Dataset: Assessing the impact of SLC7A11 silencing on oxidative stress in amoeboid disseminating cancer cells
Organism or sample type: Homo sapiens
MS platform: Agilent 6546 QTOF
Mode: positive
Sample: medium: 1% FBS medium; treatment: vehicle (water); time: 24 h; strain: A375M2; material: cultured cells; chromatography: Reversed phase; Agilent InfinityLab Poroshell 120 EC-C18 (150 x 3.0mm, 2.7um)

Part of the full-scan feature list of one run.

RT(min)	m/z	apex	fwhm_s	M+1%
0.30	474.830	1.2e4	5	-
0.30	200.937	9.0e3	7	-
0.30	458.853	8.7e3	4	-
0.30	170.927	7.3e3	5	-
0.30	182.961	6.8e3	5	-
0.30	125.985	5.8e3	6	-
0.32	143.996	2.0e4	8	-
0.32	128.019	1.3e4	10	-
0.32	162.973	9.8e3	6	-
0.32	100.956	5.5e3	15	-
0.32	322.345	5.4e3	9	-
0.33	186.006	1.2e4	9	-
0.35	140.001	1.5e4	9	-
0.35	174.195	1.3e4	11	16
0.38	328.269	8.1e3	11	25
0.40	105.953	8.3e3	13	-
0.42	320.851	8.6e3	12	-
0.42	174.877	7.9e3	15	-
0.43	298.869	3.4e4	11	-
0.43	126.936	1.3e4	15	-
0.43	117.931	1.3e4	15	-
0.43	258.881	6.6e3	14	-
0.45	282.891	1.1e4	15	-
0.45	304.886	7.7e3	12	-
0.47	118.946	9.7e3	12	-
0.47	252.864	7.9e3	15	-
0.50	450.808	1.2e4	12	-
0.50	255.943	8.4e3	17	-
0.50	218.888	8.1e3	15	-
0.50	456.825	7.1e3	12	-
0.50	226.896	6.8e3	13	-
0.52	434.842	1.3e4	13	-
0.52	233.890	6.9e3	12	-
0.53	428.827	2.7e4	14	-
0.53	626.768	9.2e3	12	-
0.53	436.819	5.6e3	14	-
0.53	410.817	5.6e3	16	-
0.57	436.823	6.4e3	16	-
0.57	214.252	6.3e3	7	-
0.57	802.731	6.2e3	12	-
0.57	632.783	5.8e3	11	-
0.57	206.928	5.5e3	7	-
0.58	314.878	6.3e3	15	-
0.60	103.955	1.5e4	44	-
0.60	420.855	1.2e4	16	-
0.60	302.891	9.2e3	20	-
0.60	810.728	5.4e3	14	-
0.62	207.923	1.2e4	15	-
0.62	228.923	9.7e3	14	-
0.62	396.828	9.7e3	17	-
0.62	612.783	9.6e3	14	-
0.62	218.909	8.2e3	26	-
0.63	246.934	3.3e4	134	-
0.63	590.802	2.9e4	37	9
0.63	414.839	2.6e4	21	-
0.63	198.918	1.1e4	19	-
0.63	596.817	8.0e3	78	-
0.63	380.863	5.4e3	19	-
0.65	124.086	2.3e4	17	-
0.65	788.744	8.9e3	15	-
0.65	964.705	7.6e3	37	-
0.67	287.916	5.5e3	15	-
0.68	574.835	2.7e4	37	-
0.68	531.405	1.9e4	18	41
0.68	358.881	1.7e4	40	-
0.68	752.776	9.6e3	18	-
0.68	466.327	9.2e3	16	29
0.68	772.778	7.1e3	57	-
0.68	942.742	6.9e3	6	-
0.68	295.904	5.8e3	11	-
0.70	766.765	2.0e4	37	-
0.70	1140.670	7.4e3	35	-
0.70	402.858	5.9e3	20	-
0.70	928.739	5.5e3	18	-
0.73	926.761	1.4e4	30	-
0.73	105.953	8.5e3	35	-
0.73	948.740	7.0e3	25	-
0.75	126.054	1.3e4	50	-
0.75	1124.705	5.9e3	38	-
0.77	728.818	2.9e4	28	-
0.77	176.979	2.7e4	48	-
0.77	1080.743	1.7e4	25	15
0.77	942.727	1.2e4	40	-
0.77	340.871	6.7e3	39	-
0.77	1124.698	5.8e3	14	-
0.78	904.781	1.8e4	26	13
0.78	750.797	1.6e4	38	16
0.78	1118.691	1.3e4	25	17
0.80	1278.688	5.7e3	30	-
0.82	550.873	2.8e4	40	11
0.82	528.896	9.3e3	25	-
0.82	1078.781	6.3e3	12	-
0.82	704.859	5.7e3	28	-
0.83	1078.764	1.0e4	33	-
0.83	1116.711	9.2e3	43	-
0.83	1294.652	6.8e3	27	-
0.85	902.801	1.2e4	34	17
0.85	214.926	1.1e4	8	-
0.85	1292.674	7.9e3	31	24
0.85	1276.707	6.5e3	30	-
0.87	372.870	2.1e4	81	-
0.87	405.845	1.3e4	49	-
0.87	748.820	1.3e4	52	-
0.87	1102.722	1.2e4	28	15
0.87	551.867	5.7e3	20	-
0.87	1254.728	5.7e3	30	-
0.88	742.806	2.1e4	41	-
0.88	918.769	1.2e4	37	-
0.88	177.974	6.6e3	23	-
0.88	946.763	6.2e3	46	-
0.88	923.007	6.1e3	81	-
0.88	1300.666	5.9e3	33	-
0.88	1122.726	5.7e3	40	-
0.90	1094.732	8.8e3	25	-
0.90	178.974	5.9e3	36	-
0.92	1100.744	9.2e3	39	-
0.92	603.792	5.6e3	11	-
0.93	940.748	1.3e4	50	-
0.93	356.892	8.4e3	60	-
0.93	1314.655	5.8e3	38	-
0.95	100.075	1.4e4	45	-
0.95	198.961	1.2e4	57	-
0.97	726.838	1.6e4	40	-
0.97	581.808	1.3e4	36	-
0.97	1316.633	5.5e3	28	-
1.00	924.783	1.1e4	44	-
1.00	1080.766	5.4e3	20	-
1.02	948.742	7.2e3	27	-
1.03	375.904	1.1e4	60	-
1.07	572.858	1.5e4	64	-
1.07	780.753	9.5e3	93	-
1.08	780.768	6.2e3	4	-
1.10	214.927	1.5e4	11	-
1.10	1138.692	7.4e3	53	-
1.12	770.802	6.9e3	69	-
1.13	392.883	6.2e3	67	-
1.15	1094.731	6.2e3	15	-
1.17	396.895	1.9e4	80	-
1.17	962.730	7.1e3	72	-
1.18	764.786	1.7e4	64	-
1.18	136.061	1.0e4	55	-
1.18	508.000	7.9e3	33	33
1.18	956.715	7.4e3	57	-
1.20	1080.746	5.7e3	15	-
1.22	902.802	6.8e3	17	-
1.23	922.005	2.4e4	87	-
1.23	594.840	9.4e3	69	-
1.27	588.824	2.5e4	94	-
1.27	419.086	7.1e3	54	45
1.28	394.872	6.7e3	68	-
1.37	786.768	1.0e4	75	-
1.43	418.877	1.1e4	94	-
1.47	427.826	6.5e3	79	-
1.48	220.934	3.5e4	113	-
1.58	610.806	1.3e4	102	-
1.62	604.790	1.3e4	105	-
1.62	802.732	6.8e3	90	-
1.65	201.101	1.0e4	69	21
1.68	410.819	5.8e3	7	-
1.70	196.916	1.4e4	70	-
1.70	748.823	5.6e3	12	-
1.72	198.962	6.9e3	49	-
1.72	808.749	6.1e3	89	-
1.75	200.928	2.1e4	114	-
1.77	394.851	7.2e3	100	-
1.77	742.806	5.8e3	25	-
1.78	394.872	6.1e3	56	-
1.82	202.924	1.7e4	105	-
1.88	116.941	3.3e4	105	-
1.93	406.852	1.4e4	77	-
1.93	212.879	1.3e4	73	-
1.93	218.949	6.1e3	28	-
1.95	396.885	9.9e3	19	-
1.95	440.860	6.6e3	83	-
1.97	550.880	5.5e3	5	-
1.98	572.864	6.2e3	7	-
2.00	118.927	8.8e3	116	-
2.02	410.817	8.3e3	94	-
2.03	626.771	8.6e3	83	-
2.05	214.927	1.8e4	12	-
2.08	236.909	5.9e3	29	-
2.10	230.889	2.0e4	71	-
2.15	278.905	1.7e4	82	-
2.15	304.886	6.3e3	53	-
2.15	764.785	6.0e3	35	-
2.17	109.943	1.6e4	75	-
2.20	226.896	6.1e3	50	-
2.25	632.787	8.0e3	85	-
2.27	136.930	1.0e4	117	-
2.28	396.891	9.9e3	18	-
2.28	444.800	9.3e3	59	-
2.30	428.828	3.4e4	88	-
2.32	434.844	1.7e4	81	-
2.32	233.890	5.8e3	59	-
2.32	215.921	5.5e3	59	-
2.33	252.864	5.5e3	11	-
2.35	196.916	1.4e4	31	-
2.37	298.869	1.4e4	52	-
2.40	380.867	5.8e3	61	-
2.40	321.872	5.6e3	33	-
2.42	126.936	9.2e3	48	-
2.43	648.752	6.8e3	50	-
2.45	218.889	1.0e4	70	-
2.48	117.931	1.2e4	65	-
2.48	271.916	7.1e3	59	-
2.52	456.826	1.0e4	61	-
2.52	242.916	9.1e3	71	-
2.53	302.891	1.5e4	66	-
2.55	258.881	8.1e3	53	-
2.57	296.916	6.4e3	68	-
2.58	314.878	7.2e3	49	-
2.62	450.810	1.0e4	61	-
2.62	510.825	6.5e3	60	-
2.68	218.910	9.3e3	80	-
2.70	412.850	2.5e4	4	-
2.70	418.867	5.5e3	10	-
2.72	118.947	1.5e4	14	-
2.72	396.885	1.1e4	7	-
2.72	197.923	1.0e4	6	-
2.72	356.886	6.0e3	29	-
2.73	396.873	1.9e4	13	37
2.73	217.913	8.6e3	13	-
2.73	162.919	7.8e3	13	-
2.73	378.862	7.6e3	8	-
2.75	189.935	1.1e4	11	25
2.75	464.846	9.5e3	12	43
2.75	297.905	6.7e3	6	50
2.75	298.901	6.0e3	10	-
2.77	100.963	2.4e4	14	15
2.77	111.459	1.4e4	12	-
2.77	101.953	1.2e4	11	-
2.77	120.953	1.2e4	16	-
2.77	119.964	1.0e4	10	-
2.77	308.942	8.1e3	12	-
2.78	307.941	2.2e4	12	-
2.78	210.923	1.3e4	11	31
2.78	308.891	9.4e3	13	61
2.78	309.888	8.7e3	11	45
2.78	216.950	7.7e3	14	-
2.78	221.956	7.6e3	15	-
2.78	244.910	7.0e3	11	-
2.78	115.956	6.7e3	12	-
2.80	130.948	1.4e4	11	-
2.80	336.888	6.5e3	11	-
2.80	201.420	5.7e3	11	-
2.82	243.912	1.2e4	10	46
2.82	220.921	9.0e3	15	-
2.82	244.945	7.2e3	13	-
2.82	239.977	7.0e3	8	-
2.82	143.969	6.6e3	12	-
2.83	111.009	2.2e4	12	-
2.83	112.006	2.1e4	12	-
2.83	266.926	1.6e4	14	-
2.83	220.909	1.6e4	12	-
2.83	200.919	1.2e4	13	-
2.83	238.919	8.5e3	9	-
2.83	124.961	7.4e3	11	-
2.83	222.941	6.7e3	10	-
2.83	118.974	6.4e3	12	-
2.83	450.867	6.1e3	11	-
2.83	258.918	5.4e3	12	-
2.85	144.946	2.2e4	10	-
2.85	138.972	2.2e4	10	-
2.85	200.937	2.1e4	14	-
2.85	286.914	2.0e4	12	-
2.85	111.957	1.8e4	11	-
2.85	209.925	1.8e4	11	45
2.85	334.889	1.1e4	12	21
2.85	145.945	1.1e4	9	-
2.85	309.939	7.8e3	11	-
2.85	103.943	7.5e3	12	-
2.85	104.940	7.2e3	12	-
2.85	139.973	6.9e3	11	-
2.85	145.446	6.8e3	10	-
2.85	190.899	6.5e3	11	-
2.85	336.893	6.5e3	13	-
2.87	282.892	3.1e4	14	15
2.87	131.471	9.0e3	11	-
2.87	448.868	8.0e3	10	-
2.87	142.922	6.9e3	11	-
2.87	201.918	5.8e3	11	-
2.88	140.970	7.5e3	10	-
2.88	221.909	7.2e3	10	-
2.88	350.867	6.9e3	12	-
2.90	218.929	8.7e3	3	-
2.90	334.901	6.5e3	12	-
2.90	222.888	6.3e3	5	-
2.92	310.890	1.1e4	5	-
2.92	378.865	6.1e3	8	-
2.93	126.127	1.4e4	7	15
2.93	332.873	1.2e4	6	25
2.93	204.956	9.0e3	4	-
2.93	263.145	7.4e3	7	-
2.93	265.144	6.6e3	3	-
2.93	160.180	6.5e3	6	-
2.93	220.934	6.3e3	7	-
2.93	446.853	5.4e3	4	-
2.95	272.943	2.2e4	5	18
2.95	408.917	1.5e4	5	-
2.95	816.840	1.1e4	4	-
2.95	164.920	1.1e4	4	-
2.95	468.847	1.0e4	5	-
2.95	680.866	9.8e3	4	-
2.95	340.930	9.5e3	4	-
2.95	612.878	9.4e3	5	-
2.95	884.828	9.1e3	4	-
2.95	288.919	8.4e3	5	-
2.95	544.892	8.2e3	5	-
2.95	476.905	7.1e3	5	-
2.95	400.862	7.0e3	6	-
2.95	300.893	5.9e3	5	-
2.97	264.898	3.0e4	6	-
2.97	600.281	1.1e4	7	-
2.97	332.884	9.5e3	6	-
2.97	582.271	8.6e3	7	-
2.97	876.768	8.6e3	4	-
2.97	740.798	8.5e3	4	-
2.97	672.812	7.9e3	5	-
2.97	748.854	7.7e3	4	-
2.97	604.824	7.5e3	5	-
2.97	162.950	7.3e3	5	-
2.97	854.808	7.1e3	4	-
2.97	378.898	6.2e3	5	-
2.97	944.758	6.1e3	4	-
2.97	778.757	5.7e3	5	-
2.97	756.772	5.7e3	4	-
2.98	430.912	3.6e4	5	-
2.98	354.867	3.3e4	5	-
2.98	490.841	3.2e4	5	-
2.98	362.925	3.1e4	5	-
2.98	702.861	2.9e4	5	-
2.98	566.886	2.8e4	5	-
2.98	770.847	2.7e4	5	-
2.98	422.854	2.6e4	4	-
2.98	838.835	2.5e4	5	-
2.98	158.963	2.5e4	5	-
2.98	242.924	2.4e4	5	-
2.98	694.802	2.3e4	4	-
2.98	762.789	2.3e4	4	-
2.98	558.828	2.3e4	3	-
2.98	634.874	2.3e4	5	-
2.98	830.777	2.2e4	4	-
2.98	498.899	2.1e4	5	-
2.98	626.815	1.9e4	5	-
2.98	906.822	1.7e4	5	-
2.98	974.810	1.4e4	4	-
2.98	966.751	9.1e3	4	-
2.98	1034.737	9.1e3	3	-
2.98	718.835	8.5e3	5	-
2.98	446.885	8.5e3	4	-
2.98	294.938	7.9e3	4	-
2.98	786.819	7.3e3	4	-
2.98	710.772	7.1e3	4	-
2.98	106.950	6.4e3	5	-
2.98	922.794	6.1e3	4	-
2.98	302.854	6.1e3	4	-
2.98	650.845	6.0e3	4	-
2.98	808.789	6.0e3	5	-
3.02	322.885	2.6e4	3	-
3.02	328.851	1.7e4	6	-
3.02	180.903	1.1e4	4	-
3.02	668.786	8.5e3	4	-
3.02	202.885	8.0e3	3	-
3.03	288.859	1.6e4	4	-
3.03	306.869	1.5e4	4	-
3.05	244.869	7.2e3	4	-
3.15	256.819	6.0e3	6	-
3.18	206.054	2.5e4	5	10
3.18	367.138	2.1e4	4	-
3.18	180.903	1.1e4	5	-
3.18	146.981	9.2e3	9	-
3.18	228.036	6.2e3	5	-
3.20	441.175	3.3e4	4	19
3.20	463.156	8.7e3	4	-
3.20	207.013	6.5e3	5	-
3.22	553.165	5.4e3	6	-
3.23	296.065	3.3e4	6	9
3.23	400.049	1.1e4	6	15
3.23	338.050	7.1e3	5	-
3.23	199.036	6.6e3	9	-
3.25	164.029	2.0e4	4	-
3.25	240.099	7.0e3	9	-
3.27	449.125	1.0e4	6	-
3.27	471.108	6.8e3	5	-
3.28	405.021	2.0e4	6	11
3.28	355.945	9.7e3	8	-
3.28	169.058	9.4e3	10	-
3.28	596.037	9.4e3	4	-
3.28	574.056	8.0e3	5	-
3.28	527.953	7.3e3	7	-
3.28	174.997	7.0e3	6	-
3.28	453.923	5.6e3	6	-
3.30	102.054	3.1e4	5	-
3.30	333.964	2.5e4	6	10
3.30	383.039	2.2e4	6	17
3.30	142.947	2.1e4	8	-
3.30	130.049	1.5e4	11	9
3.30	524.980	1.1e4	6	-
3.30	311.982	9.2e3	6	-
3.30	502.997	9.1e3	4	-
